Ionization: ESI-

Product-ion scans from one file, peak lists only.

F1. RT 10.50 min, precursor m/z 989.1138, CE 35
# >20%
482.9727 735.9489
# 5-20%
484.0443

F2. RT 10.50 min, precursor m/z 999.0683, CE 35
# >20%
586.1165 666.0801 746.0439 768.0273 769.0303
# 5-20%
506.1529 515.0039 536.9878 667.0831 747.0466

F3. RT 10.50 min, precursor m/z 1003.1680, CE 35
# >20%
483.0140 518.9475 749.9679 771.9506
# 5-20%
516.9515 540.9299 714.0335 769.9507 770.9516 772.9508

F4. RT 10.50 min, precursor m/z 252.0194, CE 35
# >20%
132.0582 149.0625 188.0509
# 5-20%
147.0467 148.0549 150.0659 208.0267
# <5%
134.0376 145.9670 189.0545

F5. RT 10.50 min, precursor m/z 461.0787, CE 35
# >20%
230.0363
# 5-20%
231.0401 310.0007

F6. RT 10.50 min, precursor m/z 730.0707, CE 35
# >20%
499.0285
# 5-20%
500.0317 650.1051
# <5%
651.1082

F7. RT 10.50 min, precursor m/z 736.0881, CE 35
# >20%
483.0620
# 5-20%
230.0374 484.0652
# <5%
656.2203

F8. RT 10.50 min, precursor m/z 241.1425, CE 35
# >20%
197.1477
# 5-20%
198.1516

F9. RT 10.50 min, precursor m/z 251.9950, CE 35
# >20%
132.0450 149.0478 188.0325
# 5-20%
147.0322 148.0402 150.0511 208.0063
# <5%
134.0243 145.9525 189.0361

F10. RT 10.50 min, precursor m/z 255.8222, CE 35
# >20%
219.8451
# 5-20%
220.8449

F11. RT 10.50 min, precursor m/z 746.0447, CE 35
# >20%
666.0782 667.0812
# 5-20%
515.0019 586.1146
# <5%
516.0044

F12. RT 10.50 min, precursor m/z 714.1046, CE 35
# >20%
483.0624 634.1261 635.1285
# 5-20%
484.0653 634.9630
# <5%
230.0377 403.0864
